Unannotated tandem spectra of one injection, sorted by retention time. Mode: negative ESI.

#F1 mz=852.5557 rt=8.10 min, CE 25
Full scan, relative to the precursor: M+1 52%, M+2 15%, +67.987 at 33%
peaks <- data.frame(mzs = c(171.1007, 255.2310, 201.1113, 125.0953, 634.4058, 187.0956, 480.3059, 157.1216, 664.4156, 168.0412, 224.0669, 199.1311, 185.1162, 605.3419, 462.2944, 650.4020, 201.0898, 122.9832, 201.1333, 143.1062, 78.9571, 153.1266, 255.2562, 169.0848, 642.6511, 634.2970, 97.0641, 141.1749),
  intensities = c(100, 97, 50, 43, 13, 13, 12, 11, 8, 7, 5, 4, 4, 2, 2, 2, 2, 2, 2, 1, 1, 1, 1, 1, 1, 1, 1, 1))

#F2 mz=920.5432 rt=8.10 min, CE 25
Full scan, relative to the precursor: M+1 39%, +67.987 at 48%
peaks <- data.frame(mzs = c(112.9837, 255.2313, 672.3777, 201.1105, 908.7116, 225.1067, 169.0777, 219.1106, 85.9072),
  intensities = c(100, 6, 4, 3, 2, 2, 2, 2, 2))

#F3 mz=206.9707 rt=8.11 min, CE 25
peaks <- data.frame(mzs = c(162.9809, 206.9707, 118.9912, 121.0274, 164.8935, 161.0437, 138.9993),
  intensities = c(100, 43, 15, 3, 3, 2, 1))

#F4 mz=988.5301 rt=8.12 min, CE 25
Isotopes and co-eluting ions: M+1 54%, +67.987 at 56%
peaks <- data.frame(mzs = c(112.9838, 180.9709, 656.5974, 310.7783, 343.4182, 144.9029, 288.9480, 524.7283, 472.7662),
  intensities = c(100, 6, 6, 5, 5, 5, 5, 5, 4))

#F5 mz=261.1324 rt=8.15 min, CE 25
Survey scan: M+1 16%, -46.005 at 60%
peaks <- data.frame(mzs = c(187.0955, 261.1325, 125.0953, 126.9034, 214.9245, 146.9213, 90.9318, 168.0419, 211.8929, 104.8972, 225.2272),
  intensities = c(100, 52, 44, 21, 11, 5, 4, 4, 4, 3, 3))

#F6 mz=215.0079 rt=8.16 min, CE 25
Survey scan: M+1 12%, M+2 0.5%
peaks <- data.frame(mzs = c(215.0078, 214.9592, 215.0563, 214.9689, 215.0468),
  intensities = c(100, 1, 1, 1, 1))

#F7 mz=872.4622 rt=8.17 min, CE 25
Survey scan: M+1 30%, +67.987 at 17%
peaks <- data.frame(mzs = c(804.4719, 391.2236, 518.2430, 697.0743, 255.2300, 152.9940, 306.6717, 167.8900, 168.0344, 382.1211, 144.8868, 258.8891),
  intensities = c(100, 24, 23, 18, 17, 16, 15, 15, 14, 14, 14, 12))

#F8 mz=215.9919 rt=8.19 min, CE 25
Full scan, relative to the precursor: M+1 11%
peaks <- data.frame(mzs = c(215.9915, 144.0070),
  intensities = c(100, 2))

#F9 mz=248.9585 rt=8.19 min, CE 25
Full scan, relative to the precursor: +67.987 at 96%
peaks <- data.frame(mzs = c(112.9838, 180.9106, 136.9081, 198.9218, 230.9123, 180.9714, 197.1950, 168.0299, 207.0615),
  intensities = c(100, 30, 3, 1, 1, 1, 1, 1, 1))

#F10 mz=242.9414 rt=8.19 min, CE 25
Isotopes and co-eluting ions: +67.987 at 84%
peaks <- data.frame(mzs = c(174.9541, 146.9592, 110.0232, 200.0545),
  intensities = c(100, 28, 2, 1))

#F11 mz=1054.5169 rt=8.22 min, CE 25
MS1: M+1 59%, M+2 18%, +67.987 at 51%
peaks <- data.frame(mzs = c(112.9838, 180.9706, 248.9577, 248.8985, 196.0717, 188.0884, 136.9076, 358.4104),
  intensities = c(100, 10, 9, 5, 4, 3, 3, 3))

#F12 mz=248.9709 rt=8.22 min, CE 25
peaks <- data.frame(mzs = c(112.9838, 248.9713, 180.9105, 136.9079, 198.9211, 227.1771, 180.9703),
  intensities = c(100, 87, 27, 3, 2, 2, 1))

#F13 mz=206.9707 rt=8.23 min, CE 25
peaks <- data.frame(mzs = c(162.9809, 206.9707, 118.9912, 161.0436, 121.0276, 164.8939, 138.9989, 75.0014),
  intensities = c(100, 44, 14, 3, 2, 2, 1, 1))

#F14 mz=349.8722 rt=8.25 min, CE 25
peaks <- data.frame(mzs = c(349.8721, 126.9034, 301.5451, 265.1460, 77.4115, 217.4128, 87.4658, 111.6058, 122.6033, 179.5090, 120.5808, 77.6431),
  intensities = c(100, 11, 9, 5, 3, 3, 2, 2, 2, 2, 2, 2))

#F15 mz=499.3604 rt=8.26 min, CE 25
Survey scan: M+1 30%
peaks <- data.frame(mzs = c(255.2311, 125.0953, 187.0956, 243.1215, 499.3565, 261.1318, 294.8854, 174.9529, 226.9640, 158.9769, 212.2484, 86.8919),
  intensities = c(100, 87, 56, 56, 56, 55, 25, 9, 9, 8, 7, 6))

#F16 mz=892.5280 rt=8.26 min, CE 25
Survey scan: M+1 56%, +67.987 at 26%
peaks <- data.frame(mzs = c(112.9838, 110.9325, 172.9736, 214.0885, 235.1814),
  intensities = c(100, 9, 7, 7, 7))

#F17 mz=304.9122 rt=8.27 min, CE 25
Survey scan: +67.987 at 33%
peaks <- data.frame(mzs = c(174.9542, 146.9597, 158.9773, 304.9136, 130.9819, 248.9217, 110.9304, 229.1671, 102.9549, 229.1889, 126.1251, 85.9069),
  intensities = c(100, 14, 7, 4, 3, 3, 3, 2, 2, 2, 2, 2))

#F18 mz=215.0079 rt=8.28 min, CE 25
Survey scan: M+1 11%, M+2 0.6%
peaks <- data.frame(mzs = c(215.0078, 215.0572, 214.9594, 215.0467),
  intensities = c(100, 1, 1, 1))

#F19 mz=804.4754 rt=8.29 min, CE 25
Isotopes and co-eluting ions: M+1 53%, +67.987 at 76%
peaks <- data.frame(mzs = c(303.2312, 736.4859, 253.2157, 804.4756, 255.2315, 152.9942, 518.2441, 391.2213, 450.2599, 197.2207, 208.0726, 110.9298, 615.6586, 314.9770, 308.2640),
  intensities = c(100, 42, 35, 32, 12, 10, 10, 10, 9, 6, 5, 5, 5, 5, 5))

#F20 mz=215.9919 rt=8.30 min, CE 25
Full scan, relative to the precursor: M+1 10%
peaks <- data.frame(mzs = c(215.9914, 144.0070),
  intensities = c(100, 2))

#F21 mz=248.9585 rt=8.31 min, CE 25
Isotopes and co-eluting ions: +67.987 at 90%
peaks <- data.frame(mzs = c(112.9838, 180.9104, 198.9209, 136.9078, 180.9723, 126.9030, 181.0460),
  intensities = c(100, 24, 2, 2, 1, 1, 1))

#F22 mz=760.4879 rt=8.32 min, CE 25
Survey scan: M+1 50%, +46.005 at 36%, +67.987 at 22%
peaks <- data.frame(mzs = c(255.2311, 281.2256, 760.4915, 325.2151, 452.2757, 140.0110, 685.5152),
  intensities = c(100, 79, 50, 43, 13, 10, 7))

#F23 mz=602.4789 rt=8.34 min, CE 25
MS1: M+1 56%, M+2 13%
peaks <- data.frame(mzs = c(602.4790, 226.8325, 110.9400, 107.9429),
  intensities = c(100, 3, 1, 1))

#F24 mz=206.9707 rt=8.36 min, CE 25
peaks <- data.frame(mzs = c(162.9809, 206.9707, 118.9910, 121.0280, 161.0434, 164.8932, 75.0014),
  intensities = c(100, 42, 13, 3, 2, 2, 1))

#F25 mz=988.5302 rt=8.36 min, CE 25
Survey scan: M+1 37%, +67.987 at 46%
peaks <- data.frame(mzs = c(112.9838, 180.9712, 672.3987, 144.9009, 860.5315, 724.5614),
  intensities = c(100, 6, 4, 4, 4, 3))

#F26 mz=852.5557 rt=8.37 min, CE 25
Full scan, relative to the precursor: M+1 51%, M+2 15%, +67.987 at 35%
peaks <- data.frame(mzs = c(171.1007, 255.2310, 201.1114, 125.0954, 634.4041, 480.3068, 157.1213, 664.4116, 187.0959, 168.0422, 224.0673, 185.1153, 605.3432, 303.2314, 78.9575, 650.3997, 436.7715, 96.9584, 122.9837, 156.1712, 78.9023, 688.1461, 131.0613, 561.1667),
  intensities = c(100, 78, 44, 36, 18, 10, 9, 6, 5, 4, 3, 3, 3, 2, 2, 2, 2, 2, 1, 1, 1, 1, 1, 1))

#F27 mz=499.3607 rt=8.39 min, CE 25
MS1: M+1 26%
peaks <- data.frame(mzs = c(255.2309, 125.0953, 187.0955, 243.1218, 499.3594, 261.1325, 294.8858, 174.9539, 226.9645, 158.9766, 304.9133, 110.9357, 97.0640, 106.9238, 110.8880, 142.0948),
  intensities = c(100, 87, 44, 43, 42, 38, 16, 10, 8, 7, 6, 5, 5, 5, 5, 5))

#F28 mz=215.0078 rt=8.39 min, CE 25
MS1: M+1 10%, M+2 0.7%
peaks <- data.frame(mzs = c(215.0078, 215.0570, 215.0470),
  intensities = c(100, 1, 1))

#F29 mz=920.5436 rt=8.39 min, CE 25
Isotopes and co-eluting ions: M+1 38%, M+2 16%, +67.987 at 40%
peaks <- data.frame(mzs = c(112.9838, 672.3812, 255.2308, 157.1219, 201.1117, 225.1093, 473.7922, 96.9580, 197.9277, 638.7905, 374.7990, 300.7688),
  intensities = c(100, 6, 5, 4, 4, 4, 3, 3, 3, 3, 3, 3))

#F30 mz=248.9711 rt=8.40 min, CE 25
peaks <- data.frame(mzs = c(248.9713, 112.9838, 180.9104, 136.9082, 198.9218, 220.9024, 126.9033),
  intensities = c(100, 93, 24, 2, 1, 1, 1))

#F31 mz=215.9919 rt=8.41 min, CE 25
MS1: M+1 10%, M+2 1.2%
peaks <- data.frame(mzs = c(215.9915, 144.0072),
  intensities = c(100, 2))

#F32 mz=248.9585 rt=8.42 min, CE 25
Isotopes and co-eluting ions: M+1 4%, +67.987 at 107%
peaks <- data.frame(mzs = c(112.9838, 180.9105, 136.9086, 198.9217, 180.9709),
  intensities = c(100, 23, 2, 2, 1))

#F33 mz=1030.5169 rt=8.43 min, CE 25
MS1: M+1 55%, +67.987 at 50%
peaks <- data.frame(mzs = c(112.9838, 248.9582, 180.9713, 229.1821, 655.6831, 229.1586, 733.1130, 580.7827, 248.8962, 196.8674, 188.1715),
  intensities = c(100, 9, 8, 7, 6, 6, 6, 6, 6, 5, 5))

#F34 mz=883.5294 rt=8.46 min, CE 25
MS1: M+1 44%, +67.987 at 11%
peaks <- data.frame(mzs = c(883.5336, 241.0106, 227.2090, 283.2615, 322.3068, 110.9333, 369.4363, 528.3647, 500.8313, 303.2313),
  intensities = c(100, 27, 22, 17, 16, 16, 14, 14, 14, 14))

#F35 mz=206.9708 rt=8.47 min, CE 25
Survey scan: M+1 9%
peaks <- data.frame(mzs = c(162.9809, 206.9708, 118.9912, 121.0279, 161.0437, 164.8940, 139.0036, 163.1102),
  intensities = c(100, 49, 15, 3, 3, 3, 1, 1))

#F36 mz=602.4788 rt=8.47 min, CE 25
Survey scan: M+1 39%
peaks <- data.frame(mzs = c(602.4786, 446.7794, 362.0993, 233.7694, 266.8538, 542.4025, 201.1011),
  intensities = c(100, 2, 2, 2, 2, 2, 2))

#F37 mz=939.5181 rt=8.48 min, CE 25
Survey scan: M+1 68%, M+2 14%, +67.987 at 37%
peaks <- data.frame(mzs = c(871.5302, 303.2322, 241.0093, 269.2461, 405.2384, 567.2880, 152.9939, 112.9837, 177.1604),
  intensities = c(100, 18, 16, 13, 10, 9, 4, 4, 4))

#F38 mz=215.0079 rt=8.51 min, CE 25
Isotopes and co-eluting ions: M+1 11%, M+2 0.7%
peaks <- data.frame(mzs = c(215.0078, 215.0570, 215.0469, 214.9691),
  intensities = c(100, 1, 1, 1))

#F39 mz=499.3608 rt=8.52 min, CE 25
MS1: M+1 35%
peaks <- data.frame(mzs = c(255.2309, 125.0954, 261.1328, 187.0955, 499.3626, 243.1220, 294.8847, 158.9761, 226.9642, 174.9542, 250.8917, 111.0795, 337.2633, 412.8440, 109.0696),
  intensities = c(100, 95, 51, 48, 47, 39, 26, 22, 16, 13, 8, 7, 7, 7, 6))

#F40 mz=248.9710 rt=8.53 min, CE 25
peaks <- data.frame(mzs = c(112.9838, 248.9713, 180.9105, 136.9081, 180.9709, 126.9031, 154.9717),
  intensities = c(100, 84, 26, 2, 2, 1, 1))

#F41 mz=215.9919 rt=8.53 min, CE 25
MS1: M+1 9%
peaks <- data.frame(mzs = c(215.9913, 144.0070),
  intensities = c(100, 2))

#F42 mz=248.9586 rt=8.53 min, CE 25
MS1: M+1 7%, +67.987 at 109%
peaks <- data.frame(mzs = c(112.9838, 180.9105, 136.9079, 198.9207, 126.9038, 180.9719, 152.9160),
  intensities = c(100, 24, 3, 2, 1, 1, 1))

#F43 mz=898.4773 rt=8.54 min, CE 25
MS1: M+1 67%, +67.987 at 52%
peaks <- data.frame(mzs = c(303.2303, 762.5061, 279.2293, 112.9837, 830.4891, 794.8270, 763.2250, 377.7596, 402.3248),
  intensities = c(100, 53, 30, 15, 14, 12, 11, 11, 9))

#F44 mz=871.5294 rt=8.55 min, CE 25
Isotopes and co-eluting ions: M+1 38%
peaks <- data.frame(mzs = c(871.5351, 303.2306, 241.0105, 405.2391, 96.9582, 269.2443, 567.2972, 579.5243, 426.6754),
  intensities = c(100, 29, 22, 20, 14, 14, 10, 9, 9))

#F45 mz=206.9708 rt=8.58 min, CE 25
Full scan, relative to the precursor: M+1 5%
peaks <- data.frame(mzs = c(162.9810, 206.9709, 118.9912, 121.0278, 161.0438, 164.8936, 163.0745, 138.9986, 75.0017, 139.0062),
  intensities = c(100, 46, 17, 4, 3, 3, 2, 1, 1, 1))

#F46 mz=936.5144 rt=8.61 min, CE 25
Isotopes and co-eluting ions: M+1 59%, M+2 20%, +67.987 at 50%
peaks <- data.frame(mzs = c(112.9839, 180.9714, 227.1655, 792.1267, 581.8370, 461.8517),
  intensities = c(100, 9, 6, 3, 3, 3))

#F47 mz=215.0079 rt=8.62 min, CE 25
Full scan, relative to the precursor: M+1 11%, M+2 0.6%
peaks <- data.frame(mzs = c(215.0078, 215.0566, 215.0468, 215.1269, 214.9590),
  intensities = c(100, 1, 1, 1, 1))

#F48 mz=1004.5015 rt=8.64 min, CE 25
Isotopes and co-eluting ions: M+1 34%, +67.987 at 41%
peaks <- data.frame(mzs = c(112.9838, 180.9704, 248.8969, 549.7065, 343.9807, 110.0881),
  intensities = c(100, 11, 10, 9, 8, 7))

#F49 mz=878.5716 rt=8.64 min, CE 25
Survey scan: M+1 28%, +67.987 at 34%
peaks <- data.frame(mzs = c(283.2628, 225.1472, 165.1281, 144.8824, 96.9582, 251.2746, 285.7589),
  intensities = c(100, 90, 87, 68, 66, 54, 53))

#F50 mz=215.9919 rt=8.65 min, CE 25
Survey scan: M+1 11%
peaks <- data.frame(mzs = c(215.9917, 144.0072),
  intensities = c(100, 2))

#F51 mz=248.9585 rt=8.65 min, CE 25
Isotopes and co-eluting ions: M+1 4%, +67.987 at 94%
peaks <- data.frame(mzs = c(112.9838, 180.9106, 136.9080, 180.9712, 233.8400),
  intensities = c(100, 26, 3, 2, 1))

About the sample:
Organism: Mus musculus
Acquired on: Thermo Q Exactive Plus Orbitrap
Study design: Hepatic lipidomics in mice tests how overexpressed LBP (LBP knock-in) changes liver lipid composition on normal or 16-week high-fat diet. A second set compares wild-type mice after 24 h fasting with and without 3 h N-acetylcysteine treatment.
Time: 16 weeks
Material: liver
Genotype: wild type
Method: negative mode, reversed phase C18
Treatment: high-fat diet
Project: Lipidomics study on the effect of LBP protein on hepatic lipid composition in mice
